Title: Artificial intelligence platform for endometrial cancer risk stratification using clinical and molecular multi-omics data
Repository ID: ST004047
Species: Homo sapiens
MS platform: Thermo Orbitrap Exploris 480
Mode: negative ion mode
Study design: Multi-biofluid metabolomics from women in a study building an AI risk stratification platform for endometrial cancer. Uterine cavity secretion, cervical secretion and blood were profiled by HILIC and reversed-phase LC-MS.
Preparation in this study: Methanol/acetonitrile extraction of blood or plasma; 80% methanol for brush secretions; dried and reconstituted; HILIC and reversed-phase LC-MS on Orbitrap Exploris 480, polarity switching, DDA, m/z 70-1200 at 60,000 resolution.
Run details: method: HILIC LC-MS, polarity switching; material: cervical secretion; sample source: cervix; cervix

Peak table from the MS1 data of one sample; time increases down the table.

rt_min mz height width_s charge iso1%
6.86 131.083 5.2e5 7 - -
6.86 627.976 4.7e5 7 2 42
6.86 173.958 4.2e5 13 - -
6.86 827.924 3.8e5 6 - -
6.86 938.948 3.4e5 5 - -
6.86 733.940 3.3e5 15 - -
6.86 586.974 2.6e5 9 - -
6.86 669.479 2.4e5 13 - -
6.86 884.956 2.4e5 17 - -
6.86 155.947 2.3e5 12 - -
6.86 95.952 2.3e5 15 - -
6.86 806.919 2.3e5 17 - -
6.86 804.464 2.2e5 13 - -
6.86 256.961 2.2e5 7 - -
6.86 880.906 2.1e5 11 - -
6.86 1056.893 2.0e5 5 - -
6.86 111.031 1.9e5 14 - -
6.86 112.999 1.8e5 13 - -
6.86 1097.895 1.7e5 13 - -
6.86 116.973 1.6e5 24 - -
6.86 130.944 1.6e5 13 - -
6.86 910.429 1.5e5 14 2 82
6.86 192.973 1.4e5 10 - -
6.86 73.000 1.4e5 17 - -
6.86 730.478 1.2e5 6 - -
6.86 177.041 1.1e5 5 - -
6.86 140.035 1.1e5 27 - -
6.87 127.001 1.7e6 20 - -
6.87 821.003 1.6e6 16 - -
6.87 154.947 1.6e6 13 - -
6.87 239.077 1.5e6 8 - -
6.87 196.994 1.2e6 7 - -
6.87 762.961 8.6e5 17 1 18
6.87 903.006 8.4e5 15 1 26
6.87 87.009 7.5e5 11 - -
6.87 926.968 7.2e5 15 - -
6.87 448.113 7.2e5 5 - -
6.87 668.977 6.3e5 12 - -
6.87 715.039 6.2e5 8 1 27
6.87 672.971 6.0e5 17 - -
6.87 803.962 6.0e5 8 - -
6.87 860.995 4.7e5 15 - -
6.87 1008.970 4.5e5 16 - -
6.87 815.944 4.2e5 17 1 23
6.87 741.957 3.8e5 6 2 60
6.87 700.955 3.4e5 9 - -
6.87 316.117 3.3e5 7 - -
6.87 174.089 2.7e5 7 - -
6.87 516.952 2.5e5 18 - -
6.87 1114.934 2.1e5 9 - -
6.87 361.236 2.1e5 13 - -
6.87 385.073 2.0e5 9 - -
6.87 1044.911 2.0e5 13 - -
6.87 857.446 1.9e5 15 2 62
6.87 722.964 1.9e5 5 - -
6.87 852.951 1.9e5 11 - -
6.87 347.003 1.8e5 5 - -
6.87 942.998 1.8e5 9 - -
6.87 642.981 1.7e5 13 - -
6.87 886.467 1.7e5 9 - -
6.87 816.445 1.5e5 15 2 63
6.87 795.439 1.5e5 3 - -
6.87 122.025 1.5e5 49 - -
6.87 256.092 1.4e5 7 - -
6.87 560.978 1.4e5 16 - -
6.87 171.006 1.3e5 4 - -
6.87 82.112 1.3e5 15 - -
6.87 423.033 1.2e5 7 - -
6.87 1138.897 1.2e5 14 - -
6.87 724.984 1.2e5 15 - -
6.87 1068.873 1.1e5 10 - -
6.88 80.917 8.6e5 34 - -
6.88 709.979 6.0e5 12 - -
6.88 750.980 5.0e5 9 - -
6.88 791.982 4.2e5 12 - -
6.88 182.032 3.9e5 19 - -
6.88 921.907 3.0e5 11 - -
6.88 832.983 2.7e5 9 - -
6.88 979.949 2.7e5 11 - -
6.88 962.909 2.4e5 10 - -
6.88 182.044 2.2e5 7 - -
6.88 1020.950 2.0e5 4 - -
6.88 405.108 2.0e5 9 - -
6.88 659.002 1.9e5 15 - -
6.88 992.432 1.9e5 13 - -
6.88 845.967 1.9e5 15 - -
6.88 775.444 1.8e5 15 - -
6.88 470.095 1.8e5 5 - -
6.88 176.817 1.6e5 4 - -
6.88 939.448 1.6e5 7 - -
6.88 234.922 1.2e5 5 - -
6.88 970.925 1.1e5 6 - -
6.89 214.049 6.9e5 7 - -
6.89 132.868 4.0e5 6 - -
6.89 173.093 3.9e5 7 - -
6.89 99.926 3.4e5 15 - -
6.89 134.865 3.1e5 5 - -
6.89 765.918 2.2e5 4 - -
6.89 966.959 2.1e5 17 1 60
6.89 143.992 1.9e5 11 - -
6.89 159.078 1.8e5 7 - -
6.89 185.043 1.5e5 17 - -
6.89 112.004 1.3e5 14 - -
6.89 83.014 1.3e5 18 - -
6.89 410.970 1.2e5 4 - -
6.90 721.959 5.3e5 15 - -
6.90 868.925 4.1e5 17 - -
6.90 639.956 3.5e5 13 - -
6.90 178.815 2.7e5 4 - -
6.90 659.953 2.4e5 15 - -
6.90 351.998 2.3e5 6 - -
6.90 122.022 2.1e5 21 - -
6.90 847.921 2.0e5 14 - -
6.90 720.951 1.8e5 17 - -
6.90 392.938 1.1e5 12 - -
6.90 749.943 1.1e5 8 - -
6.91 141.011 1.3e6 12 - -
6.91 532.983 7.2e5 17 1 19
6.91 286.974 4.9e5 21 - -
6.91 204.971 4.3e5 29 - -
6.91 786.922 3.7e5 16 - -
6.91 823.963 2.8e5 9 - -
6.91 647.972 2.6e5 15 - -
6.91 763.462 2.4e5 6 - -
6.91 710.481 2.3e5 9 - -
6.91 681.962 2.3e5 10 - -
6.91 352.946 2.2e5 19 - -
6.91 802.955 2.0e5 15 - -
6.91 638.947 2.0e5 14 - -
6.91 160.062 1.9e5 6 - -
6.91 209.005 1.6e5 15 - -
6.91 270.943 1.6e5 18 - -
6.91 269.249 1.3e5 6 - -
6.91 264.047 1.3e5 5 - -
6.91 843.927 1.2e5 9 - -
6.91 194.900 1.2e5 5 - -
6.91 622.916 1.1e5 5 - -
6.92 598.955 3.9e5 17 1 19
6.92 909.927 3.3e5 15 - -
6.92 991.930 2.2e5 16 - -
6.92 360.990 1.5e5 7 - -
6.92 673.027 1.4e5 16 - -
6.92 941.905 1.2e5 7 - -
6.94 1032.931 2.8e5 17 - -
6.94 346.019 2.6e5 20 - -
6.94 745.920 2.0e5 13 - -
6.94 225.025 1.8e5 7 - -
6.94 798.903 1.6e5 9 - -
6.94 917.943 1.5e5 11 - -
6.94 998.852 1.2e5 4 - -
6.95 692.938 2.6e5 12 - -
6.95 729.976 2.5e5 16 - -
6.95 753.937 2.1e5 17 - -
6.95 704.919 2.0e5 15 - -
6.95 859.903 1.4e5 9 - -
6.95 877.443 1.1e5 5 - -
6.96 835.941 2.5e5 13 - -
6.96 794.937 2.1e5 14 - -
6.96 247.985 2.0e5 18 - -
6.96 651.937 1.6e5 12 - -
6.96 141.001 1.5e5 9 - -
6.97 141.011 1.0e6 7 - -
6.97 606.971 1.7e5 9 - -
6.97 1048.964 1.5e5 4 - -
6.97 970.923 1.1e5 3 - -
6.98 96.960 1.4e6 2 - -
6.99 280.020 1.9e5 5 - -
6.99 98.955 1.9e5 3 - -
6.99 141.034 1.5e5 17 - -
6.99 136.027 1.4e5 91 - -
7.00 112.052 3.6e5 59 - -
7.01 692.965 4.6e5 6 - -
7.01 313.053 4.2e5 25 1 22
7.01 258.039 1.9e5 5 - -
7.01 732.956 1.5e5 6 - -
7.02 446.955 1.6e6 5 1 9
7.02 528.958 1.2e6 5 1 11
7.02 98.956 1.1e6 5 - -
7.02 610.961 1.0e6 6 1 18
7.02 588.886 4.5e5 5 - -
7.02 298.922 2.7e5 5 - -
7.02 670.889 2.5e5 5 - -
7.02 388.913 1.7e5 5 - -
7.02 158.935 1.5e5 5 - -
7.02 566.810 1.5e5 3 - -
7.02 417.038 1.4e5 11 - -
7.02 657.939 1.2e5 3 - -
7.02 863.891 1.1e5 4 - -
7.04 342.877 9.6e5 4 - -
7.04 238.892 8.4e5 4 - -
7.04 424.880 7.2e5 4 - -
7.04 240.938 6.3e5 5 - -
7.04 78.919 6.2e5 4 - -
7.04 506.883 4.7e5 5 - -
7.04 404.944 4.1e5 5 - -
7.04 486.947 3.4e5 5 - -
7.04 568.950 3.1e5 5 - -
7.04 774.971 2.4e5 5 - -
7.04 335.035 2.1e5 11 - -
7.04 97.960 1.9e5 5 - -
